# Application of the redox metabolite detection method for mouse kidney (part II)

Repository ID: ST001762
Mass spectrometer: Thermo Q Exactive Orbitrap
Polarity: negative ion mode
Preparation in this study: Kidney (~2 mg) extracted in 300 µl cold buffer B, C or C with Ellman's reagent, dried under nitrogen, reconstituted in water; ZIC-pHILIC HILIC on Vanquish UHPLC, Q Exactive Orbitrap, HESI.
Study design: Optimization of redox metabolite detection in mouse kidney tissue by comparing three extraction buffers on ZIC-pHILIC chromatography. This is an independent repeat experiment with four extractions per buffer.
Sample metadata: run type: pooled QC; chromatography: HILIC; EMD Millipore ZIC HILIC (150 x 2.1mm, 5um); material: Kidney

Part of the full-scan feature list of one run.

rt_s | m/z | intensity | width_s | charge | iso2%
8 | 180.034 | 3.7e4 | 9 | - | -
11 | 199.134 | 3.7e4 | 33 | - | -
14 | 116.934 | 8.4e4 | 70 | - | -
15 | 96.977 | 2.5e5 | 7 | - | -
15 | 114.936 | 1.5e5 | 78 | - | -
20 | 111.045 | 4.4e4 | 36 | - | -
21 | 96.977 | 2.7e5 | 7 | - | -
23 | 192.911 | 4.9e4 | 28 | - | -
24 | 232.925 | 5.2e4 | 10 | - | -
27 | 94.984 | 5.4e4 | 10 | - | -
29 | 96.977 | 2.6e5 | 6 | - | -
29 | 94.978 | 5.4e4 | 7 | - | -
30 | 122.968 | 3.3e5 | 25 | - | -
33 | 211.134 | 4.3e4 | 22 | - | -
33 | 128.997 | 4.0e4 | 64 | - | -
35 | 95.980 | 4.1e5 | 13 | - | -
38 | 94.984 | 6.1e4 | 19 | - | -
41 | 96.977 | 2.8e5 | 16 | - | -
45 | 139.040 | 4.0e4 | 9 | - | -
47 | 159.066 | 4.0e4 | 7 | - | -
48 | 187.098 | 4.6e4 | 54 | - | -
48 | 166.015 | 3.9e4 | 57 | - | -
48 | 149.061 | 3.8e4 | 36 | - | -
54 | 94.977 | 5.6e4 | 8 | - | -
54 | 222.915 | 4.6e4 | 14 | - | -
54 | 170.997 | 3.8e4 | 18 | - | -
56 | 321.895 | 3.7e4 | 8 | - | -
59 | 213.143 | 4.1e4 | 70 | - | -
60 | 94.993 | 9.8e4 | 69 | - | -
60 | 160.893 | 6.9e4 | 42 | - | -
60 | 161.009 | 3.8e4 | 15 | - | -
63 | 173.118 | 3.8e4 | 9 | - | -
65 | 96.977 | 3.0e5 | 47 | - | -
71 | 232.925 | 9.6e4 | 3 | - | -
71 | 111.045 | 4.1e4 | 45 | - | -
71 | 170.997 | 3.8e4 | 11 | - | -
72 | 334.896 | 6.0e4 | 79 | - | -
72 | 74.991 | 4.2e4 | 48 | - | -
72 | 188.093 | 4.0e4 | 32 | - | -
72 | 139.076 | 3.8e4 | 8 | - | -
74 | 116.035 | 4.2e4 | 4 | - | -
77 | 282.911 | 5.4e4 | 32 | - | -
78 | 154.947 | 8.1e4 | 93 | - | -
78 | 206.047 | 4.3e4 | 53 | - | -
78 | 141.056 | 3.8e4 | 9 | - | -
80 | 122.968 | 3.5e5 | 55 | - | -
80 | 297.917 | 5.6e4 | 38 | - | -
80 | 312.914 | 4.6e4 | 12 | - | -
81 | 161.009 | 4.1e4 | 29 | - | -
81 | 159.103 | 3.8e4 | 12 | - | -
83 | 107.050 | 3.7e4 | 11 | - | -
84 | 125.900 | 4.1e4 | 21 | - | -
86 | 114.936 | 1.3e5 | 12 | - | -
86 | 169.087 | 6.4e4 | 57 | - | -
86 | 199.134 | 3.7e4 | 47 | - | -
86 | 103.040 | 3.7e4 | 36 | - | -
87 | 299.913 | 4.5e4 | 8 | - | -
87 | 173.957 | 4.4e4 | 63 | - | -
89 | 94.977 | 5.6e4 | 9 | - | -
89 | 92.022 | 4.4e4 | 31 | - | -
90 | 94.984 | 4.4e4 | 9 | - | -
92 | 116.960 | 3.1e5 | 139 | - | -
93 | 94.984 | 5.9e4 | 15 | - | -
93 | 220.887 | 4.4e4 | 10 | - | -
94 | 426.860 | 4.8e4 | 18 | - | -
95 | 442.834 | 4.7e4 | 6 | - | -
95 | 125.900 | 4.1e4 | 16 | - | -
98 | 146.966 | 1.4e5 | 36 | - | -
98 | 94.977 | 5.6e4 | 7 | - | -
101 | 272.883 | 7.3e4 | 3 | - | -
101 | 235.954 | 6.0e4 | 25 | - | -
101 | 137.967 | 4.8e4 | 93 | - | -
102 | 593.370 | 5.6e4 | 6 | - | -
102 | 592.365 | 4.6e4 | 7 | - | -
102 | 239.871 | 4.6e4 | 4 | - | -
102 | 170.997 | 4.5e4 | 9 | - | -
104 | 793.506 | 1.7e5 | 7 | - | -
104 | 90.971 | 1.2e5 | 58 | - | -
104 | 107.934 | 1.0e5 | 46 | - | -
104 | 391.247 | 8.6e4 | 10 | - | -
104 | 292.192 | 8.4e4 | 13 | - | -
104 | 232.925 | 7.2e4 | 3 | - | -
104 | 474.758 | 7.2e4 | 4 | - | -
104 | 473.310 | 6.6e4 | 7 | - | -
104 | 475.766 | 5.7e4 | 4 | 2 | -
104 | 486.257 | 5.0e4 | 9 | 2 | -
104 | 485.751 | 4.6e4 | 6 | - | -
104 | 77.970 | 4.2e4 | 88 | - | -
104 | 585.436 | 3.9e4 | 6 | - | -
105 | 808.516 | 3.8e5 | 7 | 1 | -
105 | 819.521 | 3.7e5 | 7 | 1 | 23
105 | 909.554 | 3.7e5 | 7 | 1 | -
105 | 776.503 | 3.1e5 | 7 | 1 | -
105 | 461.249 | 3.0e5 | 8 | 2 | -
105 | 462.256 | 2.9e5 | 6 | 2 | -
105 | 883.537 | 2.9e5 | 7 | 1 | -
105 | 745.506 | 2.8e5 | 9 | - | -
105 | 771.522 | 2.5e5 | 12 | - | -
105 | 841.508 | 2.1e5 | 9 | 1 | -
105 | 769.507 | 2.0e5 | 9 | - | -
105 | 786.538 | 1.8e5 | 6 | - | -
105 | 833.521 | 1.6e5 | 6 | - | -
105 | 778.518 | 1.5e5 | 6 | - | -
105 | 489.277 | 1.3e5 | 10 | 1 | -
105 | 832.516 | 1.2e5 | 7 | - | -
105 | 721.506 | 9.8e4 | 7 | - | -
105 | 402.746 | 9.7e4 | 7 | 2 | -
105 | 796.521 | 7.7e4 | 6 | - | -
105 | 474.257 | 6.8e4 | 6 | - | -
105 | 90.062 | 6.6e4 | 7 | - | -
105 | 127.040 | 6.0e4 | 12 | - | -
105 | 90.060 | 5.8e4 | 6 | - | -
105 | 96.170 | 5.0e4 | 6 | - | -
105 | 83.059 | 5.0e4 | 7 | - | -
105 | 221.182 | 4.9e4 | 4 | - | -
105 | 365.343 | 4.9e4 | 16 | - | -
105 | 463.289 | 4.7e4 | 3 | - | -
105 | 98.396 | 4.5e4 | 6 | - | -
105 | 236.105 | 4.3e4 | 6 | - | -
105 | 341.196 | 3.9e4 | 4 | - | -
105 | 236.096 | 3.7e4 | 4 | - | -
106 | 416.761 | 1.4e5 | 9 | 2 | -
106 | 475.264 | 9.0e4 | 7 | - | -
106 | 485.249 | 5.4e4 | 7 | - | -
107 | 857.524 | 4.0e5 | 7 | 1 | -
107 | 772.532 | 3.8e5 | 15 | - | -
107 | 459.294 | 3.1e5 | 9 | 1 | -
107 | 881.523 | 3.1e5 | 9 | 1 | -
107 | 770.516 | 2.7e5 | 13 | - | -
107 | 789.530 | 2.2e5 | 18 | - | -
107 | 390.746 | 1.7e5 | 6 | 1 | -
107 | 627.501 | 1.2e5 | 7 | 1 | -
107 | 861.554 | 1.0e5 | 10 | - | -
107 | 392.761 | 9.6e4 | 6 | 2 | -
107 | 758.503 | 8.4e4 | 6 | - | -
107 | 321.211 | 7.9e4 | 10 | - | -
107 | 367.358 | 7.7e4 | 7 | - | -
107 | 393.769 | 7.3e4 | 4 | - | -
107 | 295.175 | 5.8e4 | 4 | - | -
107 | 98.398 | 5.6e4 | 6 | - | -
107 | 357.280 | 4.8e4 | 4 | - | -
107 | 235.134 | 4.4e4 | 3 | - | -
108 | 421.227 | 1.1e5 | 8 | 1 | -
108 | 337.206 | 1.1e5 | 9 | - | -
108 | 314.078 | 4.9e4 | 6 | - | -
108 | 790.541 | 2.3e5 | 16 | 1 | -
108 | 311.295 | 1.1e5 | 13 | - | -
108 | 403.753 | 1.0e5 | 6 | - | -
108 | 241.056 | 6.5e4 | 6 | - | -
108 | 432.222 | 5.4e4 | 4 | - | -
108 | 695.468 | 5.1e4 | 13 | - | -
108 | 280.207 | 4.6e4 | 4 | - | -
108 | 313.164 | 4.4e4 | 6 | - | -
108 | 599.501 | 4.2e4 | 6 | - | -
108 | 665.407 | 4.1e4 | 3 | - | -
108 | 355.322 | 3.8e4 | 4 | - | -
109 | 353.200 | 1.7e5 | 11 | - | -
110 | 788.526 | 3.9e5 | 15 | - | -
110 | 894.591 | 3.9e5 | 20 | 1 | -
110 | 722.516 | 3.8e5 | 15 | 1 | -
110 | 850.566 | 2.8e5 | 18 | - | -
110 | 536.505 | 2.2e5 | 7 | - | -
110 | 828.579 | 2.0e5 | 28 | - | -
110 | 864.545 | 1.4e5 | 12 | - | -
110 | 397.227 | 1.1e5 | 13 | - | -
110 | 877.584 | 1.1e5 | 19 | - | -
110 | 362.237 | 1.1e5 | 4 | - | -
110 | 839.570 | 1.0e5 | 16 | - | -
110 | 310.283 | 9.9e4 | 6 | - | -
110 | 279.163 | 9.4e4 | 6 | - | -
110 | 244.985 | 8.7e4 | 6 | - | -
110 | 432.280 | 7.7e4 | 9 | - | -
110 | 93.619 | 6.8e4 | 7 | - | -
110 | 597.485 | 5.1e4 | 9 | - | -
110 | 671.467 | 4.6e4 | 18 | - | -
110 | 699.499 | 4.6e4 | 3 | - | -
110 | 323.190 | 4.3e4 | 4 | - | -
110 | 698.488 | 4.0e4 | 7 | - | -
111 | 555.274 | 1.8e5 | 9 | 1 | -
111 | 270.252 | 6.4e4 | 15 | - | -
111 | 297.153 | 3.5e5 | 12 | - | -
111 | 307.264 | 3.4e5 | 10 | 1 | -
111 | 824.548 | 3.3e5 | 18 | 1 | -
111 | 840.544 | 3.1e5 | 15 | 1 | -
111 | 309.174 | 2.8e5 | 11 | 1 | -
111 | 299.259 | 2.3e5 | 11 | - | -
111 | 331.264 | 2.0e5 | 10 | - | -
111 | 736.495 | 1.7e5 | 13 | - | -
111 | 96.285 | 1.4e5 | 16 | - | -
111 | 255.246 | 1.1e5 | 4 | - | -
111 | 365.164 | 1.1e5 | 10 | - | -
111 | 149.994 | 9.9e4 | 7 | - | -
111 | 224.083 | 9.7e4 | 3 | - | -
111 | 507.273 | 9.3e4 | 10 | - | -
111 | 297.280 | 8.6e4 | 7 | - | -
111 | 72.970 | 8.3e4 | 20 | - | -
111 | 239.202 | 7.9e4 | 18 | - | -
111 | 295.264 | 7.0e4 | 4 | - | -
111 | 441.253 | 6.2e4 | 12 | - | -
111 | 351.220 | 5.1e4 | 3 | - | -
